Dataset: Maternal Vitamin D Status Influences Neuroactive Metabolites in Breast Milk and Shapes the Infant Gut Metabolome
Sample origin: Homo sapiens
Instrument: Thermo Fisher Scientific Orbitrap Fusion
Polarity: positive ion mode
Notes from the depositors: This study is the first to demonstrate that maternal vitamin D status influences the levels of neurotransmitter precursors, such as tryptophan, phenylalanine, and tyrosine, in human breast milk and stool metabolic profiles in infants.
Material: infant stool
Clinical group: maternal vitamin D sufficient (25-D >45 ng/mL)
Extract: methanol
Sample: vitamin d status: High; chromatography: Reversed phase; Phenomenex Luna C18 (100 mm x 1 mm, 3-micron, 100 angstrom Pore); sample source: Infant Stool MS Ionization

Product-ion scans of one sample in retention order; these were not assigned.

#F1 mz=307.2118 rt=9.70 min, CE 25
94.025 = 39
105.935 = 44
150.912 = 61
150.933 = 57
150.944 = 40
153.003 = 253
155.019 = 223
168.140 = 41
171.014 = 999
172.013 = 45
202.078 = 128
221.102 = 218
223.118 = 138
239.113 = 400
240.115 = 50
268.961 = 46
289.202 = 189
307.212 = 468

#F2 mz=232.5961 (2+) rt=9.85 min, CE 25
82.680 = 35
88.022 = 38
94.041 = 408
95.049 = 44
117.048 = 87
120.046 = 157
134.036 = 48
138.015 = 32
173.548 = 46
187.065 = 62
202.078 = 106
210.067 = 999
210.569 = 317
212.952 = 65
250.984 = 40
251.727 = 45
293.113 = 39
306.692 = 34
326.092 = 45
350.975 = 36
355.783 = 34
381.917 = 33
398.058 = 33

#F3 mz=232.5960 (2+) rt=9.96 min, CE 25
82.308 = 24
82.940 = 25
87.892 = 24
89.860 = 23
94.041 = 353
103.465 = 21
116.329 = 23
117.048 = 52
120.046 = 121
125.005 = 27
173.545 = 57
187.064 = 82
202.078 = 77
210.067 = 999
210.569 = 296
212.951 = 58
221.092 = 27
265.082 = 30
320.617 = 24
326.094 = 38

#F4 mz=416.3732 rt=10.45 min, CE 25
68.091 = 296
88.022 = 597
114.037 = 252
125.158 = 305
147.065 = 419
184.072 = 320
202.078 = 999
231.202 = 346
244.087 = 290
416.373 = 373

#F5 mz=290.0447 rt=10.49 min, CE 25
140.186 = 290
150.004 = 734
174.016 = 314
202.078 = 999

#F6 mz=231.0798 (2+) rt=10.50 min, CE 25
88.022 = 72
94.041 = 999
95.049 = 135
102.258 = 81
114.037 = 132
122.754 = 66
125.005 = 161
133.054 = 192
135.074 = 65
148.041 = 123
154.032 = 197
155.583 = 128
156.048 = 74
160.042 = 97
169.064 = 93
173.546 = 153
186.285 = 69
200.037 = 114
202.078 = 222
202.576 = 72
205.276 = 63
208.551 = 607
209.052 = 251
237.405 = 71
277.068 = 561
278.071 = 86
331.252 = 68
358.724 = 75

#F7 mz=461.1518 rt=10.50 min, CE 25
70.081 = 147
88.022 = 739
96.871 = 158
138.091 = 385
150.933 = 201
150.945 = 202
150.967 = 166
160.042 = 554
170.063 = 430
187.119 = 142
202.078 = 485
244.087 = 151
295.073 = 167
302.937 = 162
370.102 = 338
414.151 = 236
416.095 = 425
461.154 = 999

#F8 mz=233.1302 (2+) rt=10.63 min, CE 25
72.813 = 93
82.274 = 96
93.762 = 100
94.041 = 243
95.049 = 345
99.551 = 235
125.006 = 501
127.514 = 91
150.923 = 114
150.935 = 127
150.946 = 92
162.119 = 103
191.117 = 278
194.941 = 299
195.080 = 999
195.582 = 239
202.078 = 296
210.601 = 212
211.103 = 140
251.139 = 430
253.665 = 123
266.265 = 115
278.346 = 100
326.154 = 149
414.835 = 106

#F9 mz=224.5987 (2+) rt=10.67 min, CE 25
93.070 = 104
94.041 = 999
95.049 = 112
105.034 = 148
113.964 = 876
120.046 = 334
124.076 = 98
131.974 = 205
137.964 = 151
141.958 = 843
155.975 = 281
156.982 = 172
159.945 = 106
159.969 = 625
170.063 = 113
173.540 = 174
173.548 = 282
177.956 = 269
179.067 = 124
182.962 = 112
200.972 = 448
202.069 = 101
202.078 = 273
202.571 = 928
215.028 = 103
227.040 = 639
249.087 = 165
285.200 = 109

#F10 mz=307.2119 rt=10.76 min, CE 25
85.119 = 49
109.943 = 58
112.116 = 49
144.013 = 70
155.019 = 167
165.046 = 51
171.014 = 999
172.014 = 68
202.078 = 179
239.113 = 509
307.212 = 519

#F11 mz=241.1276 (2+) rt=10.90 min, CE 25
88.022 = 243
95.049 = 537
101.060 = 210
111.044 = 178
120.044 = 94
124.076 = 98
125.005 = 399
127.021 = 132
129.055 = 135
134.096 = 146
156.102 = 193
170.063 = 359
173.550 = 110
180.048 = 92
184.097 = 666
188.588 = 999
189.090 = 310
197.128 = 98
202.078 = 198
207.113 = 319
209.593 = 397
218.599 = 414
219.100 = 92
226.108 = 373
248.128 = 220
266.150 = 180
290.139 = 235
376.170 = 100

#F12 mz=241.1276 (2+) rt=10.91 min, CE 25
88.022 = 334
95.049 = 441
101.060 = 182
111.044 = 137
124.076 = 104
125.006 = 371
127.021 = 87
129.055 = 94
137.023 = 116
156.102 = 125
170.063 = 311
173.067 = 141
173.541 = 78
173.549 = 117
180.048 = 141
184.097 = 557
188.588 = 999
189.090 = 192
197.129 = 151
198.113 = 91
202.078 = 173
207.113 = 340
209.594 = 364
218.599 = 176
219.101 = 101
226.107 = 414
248.128 = 237
290.139 = 241

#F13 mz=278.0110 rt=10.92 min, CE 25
149.023 = 292
178.979 = 63
179.987 = 304
195.237 = 50
196.990 = 153
198.800 = 45
202.078 = 148
208.990 = 999
235.976 = 64
249.977 = 46
271.868 = 45

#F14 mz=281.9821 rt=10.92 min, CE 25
126.013 = 301
148.936 = 179
184.003 = 160
193.987 = 356
202.078 = 481
208.990 = 254
211.998 = 341
239.993 = 999
241.988 = 183
258.003 = 160
258.882 = 169
258.991 = 156

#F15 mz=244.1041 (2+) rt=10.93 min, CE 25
84.081 = 61
86.096 = 72
94.041 = 88
95.049 = 77
107.241 = 46
111.201 = 51
117.048 = 308
120.046 = 174
125.006 = 124
128.474 = 47
129.886 = 51
135.092 = 68
150.933 = 60
157.040 = 55
157.052 = 264
158.060 = 158
173.545 = 71
174.055 = 211
185.524 = 49
191.573 = 94
202.078 = 157
221.575 = 999
222.077 = 368
380.006 = 53

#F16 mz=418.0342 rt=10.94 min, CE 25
84.037 = 91
150.918 = 89
150.928 = 87
150.940 = 120
191.987 = 93
202.078 = 305
208.990 = 999
214.952 = 89
225.993 = 116
235.977 = 543
237.992 = 169
254.996 = 129
265.951 = 111
271.133 = 104
311.993 = 154
316.908 = 101
327.032 = 167
355.026 = 127
373.037 = 304
403.399 = 102
409.092 = 108

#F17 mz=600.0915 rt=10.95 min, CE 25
107.049 = 110
178.979 = 60
179.987 = 125
191.986 = 86
202.078 = 134
208.990 = 254
209.997 = 643
225.992 = 246
235.977 = 999
237.992 = 521
253.987 = 701
254.994 = 76
256.003 = 916
271.998 = 230
279.019 = 113
310.985 = 76
311.993 = 284
327.031 = 107
344.035 = 90
372.030 = 379
373.037 = 297
374.045 = 467
375.047 = 57
401.033 = 74
418.036 = 357
419.042 = 476
420.050 = 95
436.046 = 270

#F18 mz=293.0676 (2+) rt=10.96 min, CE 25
84.450 = 41
92.533 = 39
104.793 = 44
105.176 = 48
114.828 = 36
120.015 = 111
121.065 = 211
129.020 = 268
149.560 = 43
165.055 = 45
173.545 = 102
179.087 = 44
180.043 = 63
193.017 = 141
193.034 = 202
198.080 = 36
202.039 = 999
202.078 = 121
202.540 = 125
204.469 = 41
225.034 = 84
239.023 = 81
240.662 = 41
243.044 = 136
257.033 = 64
285.794 = 39
303.894 = 45
415.744 = 39

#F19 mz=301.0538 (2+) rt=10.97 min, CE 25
91.054 = 91
101.510 = 91
119.049 = 294
123.044 = 230
124.076 = 114
137.060 = 999
147.044 = 185
165.054 = 465
173.546 = 560
178.518 = 107
184.083 = 107
192.995 = 114
198.080 = 314
202.078 = 288
205.177 = 95
205.887 = 96
207.086 = 408
208.990 = 692
254.996 = 126
269.628 = 183
283.175 = 123
327.030 = 110
373.037 = 370
383.972 = 101
384.639 = 91
395.251 = 93
403.034 = 173
419.043 = 165

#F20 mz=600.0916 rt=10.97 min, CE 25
107.049 = 97
150.934 = 115
191.987 = 223
202.078 = 206
208.990 = 339
209.997 = 363
211.000 = 75
225.992 = 165
235.977 = 999
236.980 = 203
237.992 = 820
238.995 = 98
253.987 = 337
256.003 = 437
257.007 = 82
271.998 = 147
309.017 = 71
311.993 = 219
327.032 = 89
344.035 = 153
372.030 = 275
373.036 = 424
374.044 = 433
375.048 = 159
418.036 = 400
419.042 = 658
420.047 = 201
436.046 = 106

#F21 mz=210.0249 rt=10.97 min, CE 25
54.962 = 318
89.060 = 545
105.103 = 426
114.971 = 962
128.951 = 634
146.961 = 454
202.078 = 999
207.004 = 429

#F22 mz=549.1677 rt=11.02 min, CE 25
118.152 = 109
137.083 = 260
138.091 = 240
148.992 = 108
176.055 = 399
202.078 = 418
249.082 = 875
250.089 = 265
295.075 = 228
315.903 = 128
316.161 = 132
316.262 = 110
332.104 = 398
340.133 = 409
345.943 = 135
371.907 = 125
376.094 = 131
405.885 = 118
549.169 = 999

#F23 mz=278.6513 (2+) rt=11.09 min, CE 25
95.049 = 52
111.765 = 45
120.081 = 104
124.076 = 694
127.022 = 57
140.633 = 46
147.567 = 160
149.023 = 999
150.931 = 54
150.947 = 48
153.644 = 44
163.199 = 44
167.838 = 50
173.548 = 73
179.067 = 98
194.588 = 195
195.090 = 74
202.078 = 144
208.990 = 138
213.923 = 221
219.113 = 531
220.116 = 52
256.123 = 127
256.624 = 58
262.155 = 80
278.652 = 62
304.515 = 49
388.169 = 158

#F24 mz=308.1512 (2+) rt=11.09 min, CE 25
88.022 = 237
95.049 = 170
110.060 = 138
124.076 = 999
125.006 = 155
125.084 = 343
127.021 = 457
137.581 = 100
153.567 = 139
170.063 = 450
172.584 = 142
187.087 = 97
196.043 = 191
200.588 = 218
204.089 = 603
221.092 = 274
222.616 = 313
223.117 = 341
274.155 = 568
275.161 = 204
277.100 = 96
285.623 = 502
286.125 = 160
303.145 = 101
308.152 = 292
320.148 = 109
344.161 = 261
400.169 = 128

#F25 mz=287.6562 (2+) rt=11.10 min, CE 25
88.022 = 55
96.081 = 42
113.071 = 36
124.076 = 999
125.006 = 50
125.079 = 73
127.021 = 70
145.043 = 113
147.567 = 101
166.086 = 360
167.090 = 41
179.067 = 67
192.102 = 34
194.588 = 321
195.090 = 106
217.117 = 48
219.113 = 716
220.116 = 87
256.122 = 280
256.624 = 100
262.155 = 81
278.651 = 180
279.153 = 72
291.170 = 65
383.196 = 72
388.169 = 225
389.172 = 54
511.237 = 39

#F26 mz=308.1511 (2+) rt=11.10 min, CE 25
88.022 = 253
95.049 = 191
110.060 = 161
124.076 = 999
125.006 = 127
125.084 = 306
127.021 = 500
137.581 = 98
153.567 = 197
170.063 = 480
172.584 = 192
196.043 = 182
200.588 = 208
204.089 = 634
221.092 = 241
222.616 = 322
223.117 = 375
223.619 = 89
231.113 = 97
274.155 = 551
275.162 = 202
277.100 = 117
285.623 = 512
286.124 = 181
308.152 = 316
320.148 = 111
344.160 = 229
400.168 = 93

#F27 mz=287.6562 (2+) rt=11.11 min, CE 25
88.022 = 50
96.081 = 43
120.046 = 35
124.076 = 999
125.006 = 55
125.079 = 69
127.021 = 60
145.043 = 128
147.567 = 117
166.086 = 371
179.067 = 86
192.102 = 39
194.588 = 327
195.090 = 72
217.117 = 50
219.113 = 722
220.116 = 99
240.601 = 43
256.122 = 322
256.624 = 107
259.120 = 34
262.155 = 86
278.651 = 215
279.153 = 63
291.170 = 74
383.196 = 89
388.169 = 231
389.172 = 43

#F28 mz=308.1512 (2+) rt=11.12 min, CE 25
88.022 = 239
95.049 = 201
110.060 = 187
124.076 = 999
125.006 = 145
125.079 = 102
125.084 = 349
127.021 = 462
153.567 = 195
170.063 = 423
172.584 = 171
196.043 = 155
200.588 = 190
203.082 = 99
204.089 = 547
205.094 = 113
221.092 = 223
222.616 = 288
223.117 = 366
223.618 = 98
231.113 = 105
274.155 = 545
275.161 = 245
277.100 = 104
285.623 = 323
286.124 = 339
308.152 = 194
344.161 = 216

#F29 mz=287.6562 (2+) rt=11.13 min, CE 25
88.022 = 54
113.071 = 41
124.076 = 999
125.006 = 55
125.079 = 157
127.021 = 61
145.043 = 125
147.567 = 118
162.091 = 36
166.086 = 451
167.090 = 76
179.067 = 76
192.102 = 41
194.588 = 281
195.090 = 121
219.113 = 694
220.116 = 153
241.103 = 33
256.122 = 188
256.624 = 178
262.155 = 71
278.651 = 93
279.153 = 135
291.170 = 61
383.197 = 59
384.200 = 33
388.169 = 147
389.172 = 85

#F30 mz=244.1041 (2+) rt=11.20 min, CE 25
81.034 = 53
88.022 = 49
94.041 = 113
95.049 = 93
117.048 = 290
120.046 = 91
125.005 = 50
125.547 = 32
129.057 = 33
130.065 = 47
135.092 = 41
145.043 = 32
146.060 = 37
147.058 = 46
157.052 = 281
158.060 = 120
170.064 = 38
173.545 = 94
174.055 = 203
191.574 = 86
202.078 = 56
203.057 = 77
221.575 = 999
222.077 = 354
222.574 = 37
232.061 = 32
244.105 = 51
362.117 = 67

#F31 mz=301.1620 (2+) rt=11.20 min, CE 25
88.022 = 173
89.060 = 595
95.049 = 93
114.572 = 94
124.076 = 234
126.091 = 162
127.021 = 386
133.086 = 504
144.080 = 87
153.084 = 596
159.092 = 285
162.999 = 173
169.070 = 324
170.063 = 193
177.112 = 191
180.102 = 93
202.078 = 139
216.091 = 555
216.592 = 170
238.620 = 234
262.119 = 191
278.633 = 219
283.175 = 999
284.179 = 240
285.124 = 436
301.162 = 122
305.161 = 298
345.193 = 127

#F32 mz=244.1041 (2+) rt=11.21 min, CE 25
81.034 = 62
85.076 = 33
87.056 = 35
94.042 = 89
95.049 = 124
117.048 = 290
120.046 = 134
125.006 = 91
129.057 = 36
130.065 = 38
135.092 = 30
145.043 = 32
146.060 = 50
147.059 = 54
157.052 = 271
158.060 = 149
161.961 = 49
170.063 = 32
174.055 = 190
179.972 = 33
191.574 = 120
202.078 = 65
203.057 = 79
221.575 = 999
222.077 = 183
222.577 = 65
244.104 = 41
362.118 = 44

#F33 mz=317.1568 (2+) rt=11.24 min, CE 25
80.594 = 85
98.579 = 76
103.286 = 77
111.092 = 278
119.056 = 244
124.075 = 318
126.091 = 119
127.021 = 208
138.092 = 169
141.585 = 349
143.064 = 208
156.077 = 134
156.357 = 88
164.070 = 644
173.546 = 154
176.049 = 105
182.081 = 999
188.049 = 123
202.078 = 245
206.791 = 85
218.975 = 97
237.106 = 101
260.808 = 95
270.556 = 92
282.164 = 261
345.846 = 85
429.832 = 87
468.520 = 88

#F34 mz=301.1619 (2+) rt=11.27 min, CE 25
88.021 = 262
95.049 = 154
114.572 = 148
124.075 = 232
126.091 = 169
127.021 = 655
132.081 = 153
142.123 = 120
144.079 = 186
153.084 = 968
156.138 = 142
159.092 = 704
169.070 = 547
170.062 = 218
173.541 = 146
173.549 = 137
202.078 = 183
215.626 = 119
216.091 = 999
216.593 = 200
238.620 = 295
262.119 = 266
278.634 = 316
285.123 = 773
287.150 = 118
301.164 = 140
305.161 = 396
345.192 = 236

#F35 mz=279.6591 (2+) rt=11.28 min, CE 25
86.096 = 61
104.053 = 90
120.081 = 161
124.075 = 173
125.084 = 100
127.021 = 310
131.581 = 59
147.567 = 106
149.023 = 999
150.027 = 90
150.058 = 176
150.927 = 58
150.934 = 73
170.063 = 59
180.102 = 121
194.123 = 70
194.588 = 478
195.089 = 56
196.715 = 57
202.078 = 140
219.113 = 109
257.130 = 329
257.632 = 150
262.155 = 270
263.161 = 109
279.660 = 81
303.169 = 85
387.240 = 80

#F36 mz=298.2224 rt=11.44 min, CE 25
89.060 = 347
133.086 = 444
150.936 = 412
150.968 = 291
176.902 = 340
202.078 = 999
253.165 = 905

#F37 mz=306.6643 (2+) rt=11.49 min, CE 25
95.049 = 189
110.060 = 90
124.076 = 258
125.083 = 209
127.021 = 170
133.056 = 73
155.019 = 95
170.064 = 87
171.014 = 621
173.544 = 129
193.276 = 86
202.078 = 218
212.588 = 413
213.091 = 336
213.597 = 105
223.119 = 136
237.116 = 88
239.113 = 523
244.144 = 120
255.883 = 82
275.130 = 416
275.632 = 134
284.136 = 999
284.637 = 353
285.135 = 90
299.163 = 185
306.664 = 89
567.264 = 137

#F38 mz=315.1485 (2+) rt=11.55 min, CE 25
89.058 = 44
93.710 = 45
94.041 = 109
98.084 = 115
102.037 = 98
119.528 = 48
124.076 = 232
125.006 = 175
130.056 = 263
131.064 = 84
138.091 = 62
144.077 = 162
153.037 = 48
165.102 = 58
170.063 = 88
173.541 = 96
173.549 = 86
176.049 = 965
191.118 = 65
193.055 = 59
202.078 = 141
224.098 = 178
233.985 = 63
270.091 = 214
315.149 = 999
356.112 = 50
364.853 = 46
612.522 = 44

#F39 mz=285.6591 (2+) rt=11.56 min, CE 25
95.978 = 153
110.060 = 183
124.076 = 646
125.083 = 618
127.021 = 459
137.581 = 556
153.567 = 179
166.217 = 150
170.063 = 835
173.547 = 247
178.602 = 535
179.104 = 240
196.326 = 148
200.125 = 151
200.588 = 246
201.091 = 170
202.078 = 457
204.415 = 162
217.098 = 326
231.113 = 645
232.120 = 736
233.128 = 190
263.130 = 999
263.632 = 521
274.155 = 244
275.163 = 515
285.660 = 289
356.196 = 238

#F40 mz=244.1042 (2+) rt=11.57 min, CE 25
92.817 = 293
117.048 = 370
119.019 = 261
120.046 = 491
125.614 = 265
126.578 = 239
129.583 = 284
129.685 = 287
130.259 = 269
157.052 = 485
170.063 = 326
173.543 = 364
174.055 = 283
202.078 = 843
221.575 = 999
221.982 = 285
222.077 = 344
223.500 = 264
321.037 = 308
354.555 = 252

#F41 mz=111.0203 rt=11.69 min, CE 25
55.054 = 24
56.965 = 22
72.937 = 111
87.004 = 999
88.004 = 82
90.948 = 168
96.009 = 549
97.009 = 646
99.948 = 29
102.956 = 24
106.015 = 160
108.958 = 96
111.020 = 26

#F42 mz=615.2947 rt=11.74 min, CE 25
100.886 = 97
102.026 = 88
110.981 = 92
125.006 = 98
127.945 = 100
150.929 = 110
150.936 = 155
195.114 = 123
202.078 = 318
229.155 = 123
262.962 = 97
301.838 = 92
313.155 = 284
315.150 = 132
316.069 = 89
331.673 = 100
340.294 = 98
400.169 = 652
401.172 = 187
524.245 = 124
538.178 = 108
570.239 = 435
571.246 = 108
615.296 = 999

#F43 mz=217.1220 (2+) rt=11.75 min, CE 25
67.054 = 90
81.070 = 172
85.028 = 786
86.990 = 231
105.000 = 245
109.065 = 207
109.101 = 188
123.347 = 63
131.714 = 82
132.953 = 65
144.086 = 67
144.102 = 69
151.941 = 69
153.937 = 207
155.070 = 70
162.112 = 601
173.081 = 61
173.545 = 132
181.524 = 63
202.078 = 168
244.154 = 139
256.155 = 71
258.171 = 129
270.170 = 193
279.113 = 62
312.217 = 999
313.221 = 255
365.750 = 65

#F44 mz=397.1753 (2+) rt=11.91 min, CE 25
124.076 = 165
138.091 = 176
144.077 = 75
150.934 = 52
150.940 = 58
162.091 = 62
176.049 = 303
180.102 = 126
188.049 = 134
202.078 = 139
224.098 = 93
236.097 = 73
270.091 = 147
315.149 = 999
316.152 = 107
324.108 = 215
338.124 = 173
342.119 = 152
354.119 = 149
356.135 = 941
357.138 = 174
360.175 = 51
444.021 = 51
449.193 = 72
461.193 = 153
467.205 = 102
479.204 = 422
748.174 = 53

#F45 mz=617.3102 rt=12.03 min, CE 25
124.076 = 73
138.091 = 27
144.077 = 39
176.049 = 194
180.102 = 144
224.098 = 38
270.091 = 95
303.170 = 86
304.174 = 23
315.148 = 999
316.151 = 248
317.145 = 55

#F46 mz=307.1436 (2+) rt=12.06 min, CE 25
88.022 = 267
95.049 = 323
124.076 = 379
125.005 = 250
127.021 = 670
170.063 = 549
171.014 = 337
173.545 = 148
176.113 = 250
191.100 = 187
196.043 = 229
198.611 = 370
221.608 = 999
237.594 = 219
239.113 = 285
261.619 = 891
262.120 = 285
284.148 = 303
284.615 = 334
285.117 = 136
307.144 = 153
310.119 = 652
311.123 = 145
323.187 = 143
342.145 = 459
353.174 = 165
368.124 = 136
396.216 = 182

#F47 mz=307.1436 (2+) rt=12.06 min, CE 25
88.022 = 184
95.049 = 216
124.076 = 452
125.006 = 197
127.021 = 388
138.091 = 288
166.086 = 751
170.063 = 330
171.014 = 172
176.049 = 364
176.113 = 92
180.102 = 999
188.049 = 120
191.100 = 94
196.043 = 116
204.089 = 95
221.608 = 400
222.110 = 165
223.118 = 115
261.619 = 254
262.120 = 287
270.091 = 113
291.171 = 92
303.171 = 295
310.119 = 285
311.122 = 92
315.149 = 297
342.145 = 165

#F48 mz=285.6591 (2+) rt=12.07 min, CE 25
88.022 = 249
95.779 = 200
110.060 = 395
124.076 = 737
125.084 = 552
127.021 = 492
131.064 = 999
137.581 = 502
150.913 = 204
150.932 = 325
150.938 = 272
154.576 = 264
160.551 = 217
170.063 = 757
173.547 = 254
178.602 = 444
179.104 = 253
201.091 = 200
202.078 = 623
217.098 = 228
231.113 = 597
232.120 = 603
233.127 = 219
263.130 = 915
263.631 = 240
275.163 = 534
277.101 = 230
440.827 = 221

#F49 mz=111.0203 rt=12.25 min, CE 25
57.935 = 25
72.937 = 71
77.999 = 245
78.999 = 21
87.004 = 999
88.004 = 387
90.948 = 128
96.009 = 33
97.009 = 114
108.958 = 56

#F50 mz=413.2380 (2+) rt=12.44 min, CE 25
89.060 = 900
95.049 = 78
111.044 = 371
129.054 = 180
131.070 = 91
133.086 = 999
147.065 = 86
150.932 = 141
150.938 = 118
151.096 = 232
155.070 = 271
177.112 = 255
195.123 = 221
199.096 = 250
202.078 = 220
206.115 = 125
239.149 = 205
243.123 = 251
257.837 = 96
269.211 = 93
272.153 = 109
283.175 = 101
287.149 = 161
294.169 = 92
375.182 = 82
391.224 = 118
413.239 = 442
435.932 = 81

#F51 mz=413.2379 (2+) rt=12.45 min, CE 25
89.060 = 887
111.044 = 254
129.055 = 277
133.086 = 999
147.065 = 92
151.096 = 246
155.070 = 291
173.546 = 164
175.097 = 93
177.112 = 287
195.123 = 371
199.096 = 337
202.078 = 269
223.699 = 110
239.149 = 218
243.123 = 351
250.643 = 109
269.212 = 172
272.155 = 106
283.175 = 140
287.149 = 279
320.999 = 106
413.239 = 207
532.990 = 109
543.306 = 130
667.152 = 127
693.395 = 96
773.635 = 117
